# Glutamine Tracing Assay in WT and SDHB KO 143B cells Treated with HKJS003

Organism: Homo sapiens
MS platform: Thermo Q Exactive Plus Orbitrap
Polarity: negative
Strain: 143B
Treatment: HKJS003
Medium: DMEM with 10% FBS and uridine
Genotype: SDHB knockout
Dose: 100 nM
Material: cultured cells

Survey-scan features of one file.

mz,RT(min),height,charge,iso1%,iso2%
131.035,7.91,9.1e5,-,-,-
88.039,7.91,8.9e5,-,-,-
306.100,7.91,7.7e5,1,11,-
76.969,7.91,6.4e5,-,-,-
115.039,7.91,6.1e5,-,-,-
195.050,7.93,1.8e6,1,6,-
375.154,7.94,3.9e5,-,-,-
121.028,7.96,4.3e5,-,-,-
547.169,7.98,6.6e5,1,23,11
78.958,7.98,5.8e5,-,-,-
130.061,8.00,8.8e5,-,-,-
89.036,8.00,8.4e5,-,-,-
154.061,8.03,8.2e6,1,6,1
130.086,8.03,2.1e6,-,-,-
157.122,8.03,1.9e6,-,-,-
130.050,8.03,8.2e5,-,-,-
85.028,8.03,6.1e5,-,-,-
292.073,8.03,5.8e5,1,12,-
310.115,8.03,4.5e5,1,17,-
366.109,8.03,3.0e6,-,-,-
334.126,8.03,3.7e5,1,17,-
367.105,8.05,1.3e7,1,13,3
171.006,8.05,1.2e7,1,3,1
256.096,8.05,3.0e6,-,-,-
197.021,8.05,2.4e6,1,6,-
179.055,8.05,2.3e6,1,9,-
113.023,8.05,1.9e6,-,-,-
302.101,8.05,1.9e6,-,-,-
161.045,8.05,9.4e5,-,-,-
226.048,8.05,7.2e5,1,7,-
387.165,8.05,6.6e5,1,13,-
119.034,8.05,5.7e5,-,-,-
310.126,8.05,5.6e5,1,12,-
318.096,8.06,6.6e6,1,10,-
328.117,8.06,5.7e5,-,-,-
88.039,8.08,4.7e6,1,4,-
242.080,8.08,2.5e6,1,7,3
134.061,8.08,1.5e6,1,6,-
71.012,8.08,1.2e6,1,6,-
126.002,8.08,4.6e5,-,-,-
91.029,8.10,7.6e5,-,-,-
131.035,8.10,7.0e5,-,-,-
136.051,8.10,5.7e5,-,-,-
89.023,8.12,5.8e6,-,-,-
143.034,8.12,5.8e5,-,-,-
154.076,8.12,5.2e5,-,-,-
152.065,8.12,4.1e5,-,-,-
107.078,8.15,4.2e5,-,-,-
346.056,8.15,4.1e5,-,-,-
314.126,8.15,1.7e6,-,-,-
332.136,8.17,7.3e6,1,8,2
409.176,8.17,1.9e6,1,9,2
381.110,8.17,1.2e6,1,9,-
79.956,8.17,1.0e6,-,-,-
231.098,8.17,4.8e5,1,10,-
152.065,8.19,8.8e5,-,-,-
145.061,8.22,6.8e6,-,-,-
101.023,8.22,1.3e6,-,-,-
271.004,8.22,1.0e6,1,5,-
439.141,8.22,1.0e6,1,9,3
76.969,8.22,7.1e5,-,-,-
132.045,8.22,6.2e5,-,-,-
124.001,8.22,5.8e5,-,-,-
465.137,8.22,5.7e5,-,-,-
152.058,8.22,3.7e5,-,-,-
94.979,8.24,4.5e6,-,-,-
131.035,8.24,8.9e5,-,-,-
223.083,8.24,8.2e5,1,1,-
218.067,8.24,7.0e5,-,-,-
224.081,8.24,4.2e5,-,-,-
168.042,8.24,3.7e5,-,-,-
124.006,8.26,8.1e7,1,2,5
79.956,8.26,1.7e6,-,-,-
116.071,8.26,1.4e6,-,-,-
249.022,8.26,9.7e5,-,-,-
125.006,8.26,7.2e5,-,-,-
436.113,8.26,3.7e5,1,14,-
152.072,8.29,2.4e8,1,0,1
134.061,8.29,1.5e7,-,-,-
151.069,8.29,1.0e7,-,-,-
145.061,8.29,7.7e6,1,5,-
151.075,8.29,2.9e6,-,-,-
174.054,8.29,1.1e6,-,-,-
107.078,8.29,1.0e6,-,-,-
305.153,8.29,8.2e5,-,-,-
116.050,8.29,7.7e5,-,-,-
150.065,8.29,7.7e5,-,-,-
127.050,8.29,6.6e5,-,-,-
133.058,8.29,6.6e5,-,-,-
662.103,8.29,2.5e6,1,28,-
540.055,8.29,2.4e6,1,19,4
134.048,8.34,1.3e7,-,-,-
133.045,8.34,5.4e5,-,-,-
152.132,8.34,4.9e5,-,-,-
152.085,8.34,3.8e5,-,-,-
87.039,8.36,4.9e5,-,-,-
299.070,8.38,8.8e5,-,-,-
233.069,8.38,5.3e5,1,25,17
193.066,8.38,4.7e5,-,-,-
131.045,8.38,3.9e5,-,-,-
231.062,8.41,1.5e6,1,10,-
91.029,8.41,7.9e5,-,-,-
148.079,8.41,7.3e5,-,-,-
327.135,8.41,1.6e6,-,-,-
193.073,8.43,2.4e7,1,0,5
188.056,8.43,1.7e7,1,9,3
194.070,8.43,1.5e7,1,2,5
189.053,8.43,4.3e6,1,8,8
133.051,8.43,1.7e6,-,-,-
192.069,8.43,1.1e6,-,-,-
191.066,8.43,1.1e6,-,-,-
175.062,8.43,8.8e5,1,7,-
170.045,8.43,4.3e5,-,-,-
149.076,8.43,4.3e5,-,-,-
94.979,8.45,4.5e6,-,-,-
192.063,8.45,6.3e5,-,-,-
144.066,8.45,6.2e5,-,-,-
132.056,8.50,2.3e6,-,-,-
120.056,8.50,9.3e5,-,-,-
106.068,8.50,5.2e5,-,-,-
198.078,8.50,4.7e5,-,-,-
74.023,8.50,4.2e5,-,-,-
177.077,8.50,4.0e5,-,-,-
146.045,8.52,9.5e5,-,-,-
261.073,8.53,8.2e5,1,10,-
91.029,8.55,8.4e5,-,-,-
333.076,8.55,4.7e5,-,-,-
263.080,8.55,4.0e5,-,-,-
150.058,8.57,1.1e6,-,-,-
107.065,8.60,1.4e6,-,-,-
151.055,8.60,7.6e5,-,-,-
308.072,8.60,9.2e5,-,-,-
311.094,8.62,2.9e7,-,-,-
306.077,8.62,2.2e7,-,-,-
312.090,8.62,1.7e7,1,2,4
313.087,8.62,1.6e6,1,15,3
310.091,8.62,1.2e6,-,-,-
309.087,8.62,1.1e6,-,-,-
129.031,8.62,5.9e5,-,-,-
103.052,8.62,5.8e5,-,-,-
277.106,8.62,4.8e5,1,7,-
286.060,8.62,4.4e5,1,12,23
310.084,8.62,4.2e5,-,-,-
307.074,8.62,4.5e6,-,-,-
328.059,8.62,3.9e5,-,-,-
107.035,8.64,4.7e6,-,-,-
74.023,8.64,2.5e6,-,-,-
91.029,8.64,1.0e6,-,-,-
105.045,8.64,7.4e5,-,-,-
146.071,8.64,3.9e5,-,-,-
307.081,8.65,1.5e6,1,22,13
148.045,8.67,8.1e5,-,-,-
80.964,8.67,5.4e5,-,-,-
104.034,8.69,3.5e6,-,-,-
151.056,8.69,2.7e6,-,-,-
133.045,8.69,5.1e5,-,-,-
152.052,8.69,4.7e5,-,-,-
173.043,8.69,4.7e5,-,-,-
107.065,8.71,6.6e6,-,-,-
150.058,8.71,4.7e6,-,-,-
154.063,8.71,5.2e5,-,-,-
105.031,8.71,3.9e5,-,-,-
326.112,8.72,5.8e5,-,-,-
325.115,8.72,4.9e5,-,-,-
151.062,8.74,1.1e8,1,0,1
152.059,8.74,6.9e7,-,-,-
146.045,8.74,2.3e7,1,7,9
147.042,8.74,1.3e7,-,-,-
106.068,8.74,1.1e7,-,-,-
149.055,8.74,5.7e6,-,-,-
214.048,8.74,5.2e6,1,6,3
128.034,8.74,3.6e6,1,7,-
150.052,8.74,3.3e6,-,-,-
129.031,8.74,1.5e6,-,-,-
180.054,8.74,1.4e6,-,-,-
180.060,8.74,1.3e6,-,-,-
103.052,8.74,1.3e6,-,-,-
149.049,8.74,1.2e6,-,-,-
105.065,8.74,7.8e5,-,-,-
181.057,8.74,7.6e5,-,-,-
131.044,8.74,7.2e5,-,-,-
132.048,8.74,6.2e5,-,-,-
114.019,8.74,4.9e5,-,-,-
174.040,8.76,1.9e7,1,7,26
133.051,8.76,1.4e7,-,-,-
175.037,8.76,5.5e6,1,7,-
177.050,8.76,4.8e6,-,-,-
178.053,8.76,4.0e6,-,-,-
178.047,8.76,2.8e6,-,-,-
177.044,8.76,2.6e6,-,-,-
104.034,8.76,2.5e6,-,-,-
179.057,8.76,2.4e6,-,-,-
179.051,8.76,2.3e6,-,-,-
102.055,8.76,2.2e6,1,8,14
131.035,8.76,1.8e6,-,-,-
157.051,8.76,1.5e6,-,-,-
118.040,8.76,1.2e6,-,-,-
91.029,8.76,1.2e6,-,-,-
130.040,8.76,1.1e6,-,-,-
130.050,8.76,1.1e6,-,-,-
